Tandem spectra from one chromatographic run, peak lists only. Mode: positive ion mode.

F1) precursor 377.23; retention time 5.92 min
m/z 84.17 <90> 121.10 <203> 126.17 <52> 130.15 <143> 144.17 <170> 172.16 <129> 189.18 <341> 212.21 <61> 257.23 <183> 377.23 <1000>

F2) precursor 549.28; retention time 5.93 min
m/z 112.16 <138> 115.16 <258> 121.10 <120> 175.17 <192> 188.12 <195> 243.21 <235> 295.16 <174> 344.19 <135> 363.22 <168> 549.28 <1000>

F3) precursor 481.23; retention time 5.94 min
m/z 70.17 <92> 112.16 <180> 115.16 <101> 121.10 <150> 138.12 <76> 158.15 <70> 175.17 <337> 188.12 <117> 295.16 <168> 481.23 <1000>

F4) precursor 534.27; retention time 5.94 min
m/z 113.18 <35> 127.10 <1000> 143.09 <35> 145.10 <81> 184.14 <369> 185.14 <501> 488.26 <285> 490.28 <588> 532.25 <78> 534.27 <284>

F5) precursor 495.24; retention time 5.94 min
m/z 84.17 <167> 121.10 <129> 126.17 <216> 138.12 <118> 172.16 <72> 188.12 <106> 189.18 <498> 309.18 <187> 375.23 <85> 495.24 <1000>

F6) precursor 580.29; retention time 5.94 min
m/z 70.17 <236> 112.16 <276> 115.16 <233> 136.14 <860> 144.14 <541> 192.15 <542> 220.13 <102> 300.21 <373> 536.30 <577> 580.29 <1000>

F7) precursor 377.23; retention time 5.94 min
m/z 84.17 <102> 121.10 <169> 126.17 <50> 130.15 <136> 144.17 <174> 172.16 <157> 189.18 <360> 212.22 <59> 257.23 <179> 377.23 <1000>

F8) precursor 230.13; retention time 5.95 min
m/z 69.16 <46> 94.14 <33> 100.10 <111> 127.10 <1000> 143.09 <39> 186.15 <679> 230.13 <373>

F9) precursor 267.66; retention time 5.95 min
m/z 91.14 <225> 99.10 <141> 117.14 <169> 127.10 <861> 145.12 <151> 170.13 <389> 185.14 <1000> 186.15 <442> 229.12 <515> 230.13 <372>

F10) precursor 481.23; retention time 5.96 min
m/z 70.17 <111> 112.16 <211> 115.16 <115> 121.10 <186> 138.12 <81> 158.15 <86> 175.17 <395> 188.12 <146> 295.16 <194> 481.22 <1000>

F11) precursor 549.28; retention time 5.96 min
m/z 112.16 <106> 115.16 <183> 121.10 <87> 175.17 <132> 188.12 <138> 243.21 <181> 295.16 <133> 344.19 <107> 363.22 <132> 549.28 <1000>

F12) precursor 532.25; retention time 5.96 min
m/z 113.18 <32> 127.10 <1000> 143.09 <32> 145.10 <39> 184.14 <369> 185.14 <538> 271.16 <42> 488.26 <566> 490.28 <307> 532.25 <214>

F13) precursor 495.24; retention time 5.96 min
m/z 84.17 <139> 121.10 <126> 126.17 <228> 138.12 <103> 172.16 <82> 188.12 <117> 189.18 <470> 309.18 <191> 375.23 <97> 495.24 <1000>

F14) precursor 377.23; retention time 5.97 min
m/z 84.17 <115> 121.10 <200> 126.17 <50> 130.15 <136> 144.17 <187> 172.16 <140> 189.18 <361> 212.21 <68> 257.23 <219> 377.23 <1000>

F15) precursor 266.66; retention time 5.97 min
m/z 91.14 <249> 99.10 <136> 105.15 <138> 117.14 <165> 127.10 <934> 131.15 <126> 145.12 <115> 170.13 <429> 185.14 <1000> 229.12 <499>

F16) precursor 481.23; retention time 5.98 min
m/z 70.17 <89> 112.16 <168> 115.16 <92> 121.10 <145> 175.17 <314> 188.12 <123> 295.16 <187> 344.19 <77> 361.21 <75> 481.23 <1000>

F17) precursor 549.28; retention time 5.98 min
m/z 112.16 <108> 115.16 <174> 121.10 <88> 175.17 <136> 188.12 <159> 243.21 <178> 295.16 <124> 344.19 <111> 363.22 <142> 549.28 <1000>

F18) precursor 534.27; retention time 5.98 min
m/z 127.10 <1000> 129.10 <40> 145.10 <74> 184.14 <357> 185.14 <501> 273.18 <41> 488.26 <184> 490.28 <606> 532.25 <56> 534.27 <320>

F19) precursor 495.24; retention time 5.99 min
m/z 84.17 <168> 109.15 <67> 126.17 <245> 138.12 <114> 144.17 <68> 188.12 <122> 189.18 <504> 309.18 <202> 375.23 <97> 495.24 <1000>

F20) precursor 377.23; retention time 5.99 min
m/z 84.17 <91> 121.10 <165> 126.17 <55> 130.15 <119> 144.17 <168> 172.16 <125> 189.18 <352> 212.21 <50> 257.23 <193> 377.23 <1000>

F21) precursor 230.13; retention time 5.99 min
m/z 69.16 <46> 100.10 <130> 127.10 <1000> 186.15 <642> 230.13 <376>

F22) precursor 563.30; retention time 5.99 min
m/z 84.17 <139> 126.17 <123> 129.17 <220> 138.12 <103> 189.18 <249> 257.23 <268> 309.18 <139> 377.23 <164> 443.29 <88> 563.30 <1000>

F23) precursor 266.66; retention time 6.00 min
m/z 91.14 <186> 99.10 <156> 105.15 <149> 117.14 <162> 127.10 <851> 135.11 <99> 152.06 <107> 170.13 <371> 185.15 <1000> 229.12 <709>

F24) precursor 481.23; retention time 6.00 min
m/z 70.17 <105> 112.16 <202> 115.16 <106> 121.10 <172> 175.17 <365> 188.12 <143> 295.16 <219> 344.19 <93> 361.21 <89> 481.23 <1000>

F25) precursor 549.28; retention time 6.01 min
m/z 112.16 <115> 115.16 <188> 121.10 <93> 175.17 <146> 188.12 <144> 243.21 <178> 295.16 <126> 344.19 <113> 363.22 <142> 549.28 <1000>

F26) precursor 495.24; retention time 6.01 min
m/z 84.17 <159> 121.10 <118> 126.17 <225> 138.12 <121> 172.16 <81> 188.12 <141> 189.18 <492> 309.18 <196> 375.23 <97> 495.24 <1000>

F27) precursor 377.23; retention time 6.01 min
m/z 84.17 <103> 121.10 <185> 126.17 <53> 130.15 <135> 144.17 <177> 172.16 <154> 189.18 <382> 212.21 <62> 257.23 <200> 377.23 <1000>

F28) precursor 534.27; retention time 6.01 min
m/z 113.18 <44> 127.10 <1000> 145.10 <76> 184.14 <372> 185.14 <512> 273.18 <32> 488.26 <305> 490.28 <566> 532.25 <84> 534.27 <296>

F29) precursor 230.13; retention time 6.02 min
m/z 68.15 <50> 100.10 <132> 127.10 <1000> 186.15 <631> 230.13 <452>

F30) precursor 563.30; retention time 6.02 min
m/z 84.17 <134> 126.17 <140> 129.17 <208> 138.12 <106> 188.12 <135> 189.18 <237> 257.23 <187> 309.18 <169> 377.23 <162> 563.30 <1000>

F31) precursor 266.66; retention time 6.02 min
m/z 91.14 <244> 99.10 <124> 117.14 <153> 127.10 <759> 131.15 <121> 170.13 <322> 185.14 <1000> 186.15 <469> 229.12 <549> 230.13 <417>

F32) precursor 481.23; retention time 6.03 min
m/z 70.17 <87> 112.16 <161> 115.16 <87> 121.10 <140> 175.17 <302> 188.12 <113> 295.16 <175> 344.19 <67> 361.21 <69> 481.23 <1000>

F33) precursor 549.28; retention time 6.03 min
m/z 112.16 <121> 115.16 <189> 121.10 <93> 175.17 <144> 188.12 <155> 243.21 <190> 295.16 <130> 344.19 <106> 363.22 <142> 549.29 <1000>

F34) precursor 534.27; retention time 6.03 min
m/z 113.18 <39> 127.10 <1000> 145.10 <107> 184.14 <388> 185.14 <538> 186.15 <98> 255.17 <37> 488.26 <86> 490.28 <810> 534.27 <475>

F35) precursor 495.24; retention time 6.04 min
m/z 84.17 <153> 121.10 <103> 126.17 <194> 138.12 <99> 172.16 <83> 188.12 <124> 189.18 <439> 309.18 <168> 375.23 <77> 495.24 <1000>

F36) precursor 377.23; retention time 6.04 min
m/z 84.17 <104> 121.10 <202> 130.15 <157> 144.17 <194> 147.17 <57> 172.16 <148> 189.18 <371> 212.22 <61> 257.23 <189> 377.23 <1000>

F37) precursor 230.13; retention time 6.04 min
m/z 68.15 <54> 94.14 <37> 100.10 <132> 127.10 <1000> 186.15 <581> 230.13 <344>

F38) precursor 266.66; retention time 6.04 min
m/z 91.14 <206> 99.10 <163> 105.15 <115> 117.14 <141> 127.10 <909> 131.15 <123> 170.13 <335> 171.13 <105> 185.14 <1000> 229.12 <484>

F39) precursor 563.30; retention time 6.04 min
m/z 84.17 <149> 126.17 <159> 129.17 <185> 138.12 <109> 188.12 <141> 189.18 <215> 257.23 <253> 309.18 <144> 377.23 <213> 563.30 <1000>

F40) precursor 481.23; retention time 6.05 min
m/z 70.17 <109> 112.16 <216> 115.16 <106> 121.10 <179> 138.12 <82> 158.15 <80> 175.17 <372> 188.12 <144> 295.16 <199> 481.23 <1000>

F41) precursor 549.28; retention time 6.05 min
m/z 112.16 <108> 115.16 <179> 121.10 <89> 175.17 <136> 188.12 <152> 243.21 <180> 295.16 <121> 344.19 <103> 363.22 <135> 549.28 <1000>

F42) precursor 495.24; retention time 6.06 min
m/z 84.17 <136> 121.10 <114> 126.17 <213> 138.12 <102> 144.17 <72> 188.12 <126> 189.18 <469> 309.18 <187> 375.23 <89> 495.24 <1000>

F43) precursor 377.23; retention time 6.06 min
m/z 84.17 <96> 121.10 <192> 130.15 <147> 144.17 <178> 147.17 <53> 172.16 <132> 189.18 <374> 212.22 <58> 257.23 <187> 377.23 <1000>

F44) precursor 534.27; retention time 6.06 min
m/z 127.10 <1000> 145.10 <107> 184.14 <408> 185.14 <501> 199.19 <35> 255.17 <39> 273.17 <39> 488.26 <75> 490.28 <731> 534.27 <413>

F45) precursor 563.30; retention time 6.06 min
m/z 84.17 <131> 126.17 <151> 129.17 <214> 138.12 <129> 159.15 <88> 189.18 <190> 257.23 <296> 309.18 <146> 377.23 <185> 563.30 <1000>

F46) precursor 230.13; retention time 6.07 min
m/z 69.16 <46> 94.14 <36> 100.10 <126> 127.10 <1000> 143.09 <63> 186.15 <677> 230.13 <450>

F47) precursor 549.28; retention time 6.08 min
m/z 112.16 <122> 115.16 <219> 121.10 <103> 175.17 <162> 188.12 <172> 243.21 <214> 295.16 <155> 344.19 <119> 363.22 <169> 549.28 <1000>

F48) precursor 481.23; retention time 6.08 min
m/z 70.17 <103> 112.16 <192> 115.16 <102> 121.10 <164> 138.12 <78> 158.15 <75> 175.17 <330> 188.12 <140> 295.16 <177> 481.22 <1000>

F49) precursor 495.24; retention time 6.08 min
m/z 84.17 <135> 121.10 <118> 126.17 <201> 138.12 <99> 172.16 <75> 188.12 <125> 189.18 <446> 309.18 <175> 375.23 <76> 495.24 <1000>

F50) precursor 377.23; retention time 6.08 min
m/z 84.17 <102> 121.10 <187> 130.15 <133> 144.17 <167> 147.17 <50> 172.16 <131> 189.18 <358> 212.21 <50> 257.23 <187> 377.23 <1000>

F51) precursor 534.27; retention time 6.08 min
m/z 127.10 <1000> 143.09 <38> 145.10 <111> 184.14 <360> 185.14 <511> 199.19 <37> 227.18 <38> 488.26 <134> 490.28 <663> 534.27 <355>

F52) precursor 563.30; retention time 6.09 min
m/z 84.17 <139> 115.16 <78> 126.17 <135> 129.17 <198> 138.12 <110> 189.18 <196> 257.23 <262> 309.18 <163> 377.23 <168> 563.30 <1000>

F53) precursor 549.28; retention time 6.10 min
m/z 112.16 <116> 115.16 <200> 121.10 <100> 175.17 <160> 188.12 <170> 243.21 <202> 295.16 <142> 344.19 <119> 363.22 <166> 549.29 <1000>

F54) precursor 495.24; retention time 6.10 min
m/z 84.17 <109> 121.10 <100> 126.17 <167> 138.12 <80> 172.16 <63> 188.12 <121> 189.18 <405> 309.18 <161> 375.23 <79> 495.24 <1000>

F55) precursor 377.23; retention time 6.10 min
m/z 84.17 <110> 121.10 <189> 126.17 <53> 130.15 <135> 144.17 <169> 147.17 <53> 172.16 <127> 189.18 <365> 257.23 <192> 377.23 <1000>

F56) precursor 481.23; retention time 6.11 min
m/z 70.17 <102> 112.16 <188> 115.16 <102> 121.10 <164> 138.12 <67> 158.15 <80> 175.17 <378> 188.12 <146> 295.16 <173> 481.23 <1000>

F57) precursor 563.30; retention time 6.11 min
m/z 84.17 <157> 126.17 <157> 129.17 <218> 138.12 <127> 189.18 <184> 257.23 <242> 309.18 <153> 377.23 <189> 443.29 <83> 563.30 <1000>

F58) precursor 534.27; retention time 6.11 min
m/z 70.17 <39> 86.19 <87> 113.18 <36> 127.10 <1000> 145.10 <93> 184.14 <352> 185.14 <473> 488.26 <121> 490.28 <706> 534.27 <373>

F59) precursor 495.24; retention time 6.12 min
m/z 84.17 <144> 121.10 <103> 126.17 <199> 138.12 <103> 172.16 <79> 188.12 <117> 189.18 <471> 309.18 <201> 375.23 <93> 495.24 <1000>

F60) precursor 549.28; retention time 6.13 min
m/z 112.16 <104> 115.16 <177> 121.10 <82> 175.17 <142> 188.12 <139> 243.21 <176> 295.16 <118> 344.19 <100> 363.22 <131> 549.29 <1000>

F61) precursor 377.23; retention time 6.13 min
m/z 84.17 <109> 121.10 <181> 126.17 <50> 130.15 <137> 144.17 <166> 147.17 <49> 172.16 <141> 189.18 <334> 257.23 <189> 377.23 <1000>

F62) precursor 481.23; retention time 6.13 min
m/z 70.17 <100> 112.16 <192> 115.16 <99> 121.10 <182> 138.12 <78> 158.15 <86> 175.17 <352> 188.12 <124> 295.16 <175> 481.23 <1000>

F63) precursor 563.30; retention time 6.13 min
m/z 84.17 <144> 126.17 <136> 129.17 <199> 138.12 <119> 188.12 <138> 189.18 <190> 257.23 <254> 309.18 <117> 377.23 <188> 563.30 <1000>

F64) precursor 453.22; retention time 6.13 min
m/z 84.17 <268> 112.16 <112> 129.17 <1000> 157.16 <29> 188.12 <114> 249.16 <404> 451.22 <324> 453.22 <361>

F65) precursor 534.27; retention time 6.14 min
m/z 86.19 <70> 113.18 <42> 127.10 <1000> 145.10 <90> 159.14 <72> 184.14 <356> 185.15 <501> 273.18 <44> 490.28 <788> 534.27 <405>

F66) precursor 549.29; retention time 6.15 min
m/z 112.16 <125> 115.16 <207> 121.10 <100> 175.17 <156> 188.12 <165> 243.21 <203> 295.16 <141> 344.19 <116> 363.22 <163> 549.28 <1000>

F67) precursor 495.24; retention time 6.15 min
m/z 84.17 <124> 121.10 <98> 126.17 <187> 138.12 <86> 172.16 <70> 188.12 <105> 189.18 <458> 309.18 <168> 375.23 <83> 495.24 <1000>

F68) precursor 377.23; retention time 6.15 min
m/z 84.17 <95> 121.10 <169> 130.15 <124> 144.17 <160> 147.17 <51> 172.16 <135> 189.18 <332> 212.22 <53> 257.23 <181> 377.23 <1000>

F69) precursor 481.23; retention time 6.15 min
m/z 70.17 <104> 112.16 <226> 115.16 <108> 121.10 <173> 158.15 <106> 175.17 <415> 188.12 <145> 295.16 <187> 344.19 <91> 481.23 <1000>

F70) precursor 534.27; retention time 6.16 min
m/z 86.19 <45> 127.10 <1000> 145.10 <112> 184.14 <367> 185.14 <536> 227.18 <51> 273.18 <61> 488.26 <59> 490.28 <682> 534.27 <329>

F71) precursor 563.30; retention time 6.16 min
m/z 84.17 <151> 126.17 <145> 129.17 <215> 138.12 <130> 188.12 <143> 189.18 <213> 257.23 <243> 309.18 <178> 377.23 <174> 563.30 <1000>

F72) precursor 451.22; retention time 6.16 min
m/z 70.17 <135> 112.16 <226> 118.14 <96> 121.10 <136> 138.12 <78> 175.14 <158> 277.16 <84> 314.18 <88> 331.21 <90> 451.22 <1000>

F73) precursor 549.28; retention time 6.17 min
m/z 112.16 <113> 115.16 <196> 121.10 <97> 175.17 <144> 188.12 <158> 243.21 <192> 295.16 <140> 344.19 <118> 363.22 <164> 549.28 <1000>

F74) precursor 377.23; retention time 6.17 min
m/z 84.17 <87> 121.10 <155> 130.15 <116> 144.17 <155> 147.17 <43> 172.16 <123> 189.18 <317> 212.21 <48> 257.23 <179> 377.23 <1000>

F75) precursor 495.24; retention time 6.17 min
m/z 84.17 <125> 121.10 <100> 126.17 <199> 138.12 <98> 172.16 <69> 188.12 <121> 189.18 <459> 309.18 <183> 375.23 <84> 495.24 <1000>

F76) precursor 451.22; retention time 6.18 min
m/z 70.17 <133> 112.16 <262> 115.16 <94> 118.14 <101> 121.10 <160> 138.12 <102> 175.14 <139> 277.16 <88> 331.21 <94> 451.22 <1000>

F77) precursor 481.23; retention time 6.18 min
m/z 70.17 <108> 112.16 <207> 115.16 <108> 121.10 <159> 138.12 <88> 158.15 <77> 175.17 <366> 188.12 <132> 295.16 <186> 481.22 <1000>

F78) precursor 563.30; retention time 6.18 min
m/z 84.17 <156> 126.17 <158> 129.17 <198> 138.12 <126> 188.12 <165> 189.18 <200> 257.23 <248> 309.18 <164> 377.23 <188> 563.30 <1000>

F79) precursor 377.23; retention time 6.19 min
m/z 84.17 <123> 121.10 <226> 130.15 <172> 144.17 <220> 147.17 <66> 172.16 <180> 189.18 <431> 212.22 <78> 257.23 <273> 377.23 <1000>

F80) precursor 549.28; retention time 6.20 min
m/z 112.16 <104> 115.16 <166> 121.10 <80> 175.17 <135> 188.12 <140> 243.21 <176> 295.16 <117> 344.19 <100> 363.22 <134> 549.28 <1000>

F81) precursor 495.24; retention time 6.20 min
m/z 84.17 <127> 121.10 <102> 126.17 <190> 138.12 <94> 172.16 <71> 188.12 <115> 189.18 <440> 309.18 <167> 375.23 <85> 495.24 <1000>

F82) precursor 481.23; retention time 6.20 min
m/z 70.17 <97> 112.16 <182> 115.16 <98> 121.10 <140> 138.12 <71> 158.15 <70> 175.17 <299> 188.12 <119> 295.16 <162> 481.22 <1000>

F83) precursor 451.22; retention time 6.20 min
m/z 70.17 <144> 112.16 <262> 121.10 <140> 129.17 <68> 138.12 <104> 175.14 <197> 185.14 <39> 331.21 <108> 451.22 <1000>

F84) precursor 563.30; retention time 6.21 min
m/z 84.17 <134> 126.17 <159> 129.17 <188> 138.12 <172> 188.12 <189> 189.18 <220> 257.23 <233> 309.18 <150> 377.23 <203> 563.30 <1000>

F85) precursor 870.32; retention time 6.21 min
m/z 70.17 <55> 110.15 <167> 156.13 <415> 282.12 <242> 290.14 <397> 318.13 <267> 353.14 <203> 377.23 <60> 549.28 <107> 870.32 <1000>

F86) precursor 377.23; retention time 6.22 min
m/z 84.17 <111> 121.10 <191> 130.15 <146> 144.17 <184> 147.17 <55> 172.16 <155> 189.18 <382> 212.22 <66> 257.23 <215> 377.23 <1000>

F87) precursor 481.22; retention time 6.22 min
m/z 70.17 <85> 112.16 <166> 115.16 <83> 121.10 <134> 158.15 <67> 175.17 <294> 188.12 <118> 295.16 <152> 344.19 <65> 481.23 <1000>

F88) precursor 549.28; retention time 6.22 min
m/z 112.16 <93> 115.16 <156> 121.10 <78> 175.17 <128> 188.12 <132> 243.21 <158> 295.16 <108> 344.19 <95> 363.22 <124> 549.28 <1000>

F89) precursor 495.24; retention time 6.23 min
m/z 84.17 <121> 121.10 <86> 126.17 <176> 138.12 <85> 172.16 <66> 188.12 <112> 189.18 <422> 309.18 <174> 375.23 <79> 495.24 <1000>

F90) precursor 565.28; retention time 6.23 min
m/z 112.16 <126> 115.16 <224> 121.10 <120> 138.12 <94> 188.12 <150> 257.23 <100> 259.21 <164> 379.21 <116> 563.30 <314> 565.28 <1000>

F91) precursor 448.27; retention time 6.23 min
m/z 100.10 <26> 107.16 <36> 127.10 <1000> 135.14 <32> 145.16 <47> 163.16 <48> 186.15 <145> 404.28 <542> 448.27 <813>

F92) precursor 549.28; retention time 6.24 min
m/z 112.16 <121> 115.16 <198> 121.10 <95> 175.17 <144> 188.12 <161> 243.21 <193> 295.16 <135> 344.19 <114> 363.22 <161> 549.28 <1000>

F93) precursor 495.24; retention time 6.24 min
m/z 84.17 <86> 115.16 <56> 121.10 <83> 126.17 <147> 138.12 <68> 188.12 <100> 189.18 <342> 309.18 <148> 375.23 <67> 495.24 <1000>

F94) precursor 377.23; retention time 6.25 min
m/z 84.17 <99> 121.10 <183> 126.17 <48> 130.15 <139> 144.17 <165> 172.16 <136> 189.18 <352> 212.21 <56> 257.23 <189> 377.23 <1000>

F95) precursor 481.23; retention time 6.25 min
m/z 70.17 <119> 112.16 <218> 115.16 <114> 121.10 <156> 138.12 <78> 158.15 <87> 175.17 <317> 188.12 <141> 295.16 <179> 481.22 <1000>

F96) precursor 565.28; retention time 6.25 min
m/z 115.16 <183> 121.10 <126> 138.12 <136> 188.12 <124> 189.18 <130> 221.13 <125> 243.21 <124> 257.23 <154> 563.30 <539> 565.28 <1000>

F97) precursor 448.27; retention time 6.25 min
m/z 105.15 <21> 127.10 <1000> 135.14 <30> 145.16 <34> 163.17 <43> 186.15 <141> 404.28 <445> 448.27 <686>

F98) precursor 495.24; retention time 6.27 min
m/z 84.17 <101> 115.16 <67> 121.10 <103> 126.17 <176> 138.12 <90> 188.12 <122> 189.18 <406> 309.18 <207> 375.23 <106> 495.24 <1000>

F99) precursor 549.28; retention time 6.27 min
m/z 112.16 <101> 115.16 <165> 121.10 <80> 175.17 <128> 188.12 <139> 243.21 <168> 295.16 <123> 344.19 <97> 363.22 <133> 549.28 <1000>

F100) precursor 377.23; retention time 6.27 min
m/z 84.17 <107> 121.10 <210> 126.17 <52> 130.15 <149> 144.17 <192> 172.16 <152> 189.18 <374> 212.22 <53> 257.23 <186> 377.23 <1000>

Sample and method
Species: Streptomyces sp.
Run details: material: culture supernatant and cell pellet extract; method: positive mode LC-MS/MS; medium: R5A; strain: SCSIO 001680 (strain 63); time: 6 days
Title: Streptomyces sp. SCSIO 001680 associated with nudibranch
Repository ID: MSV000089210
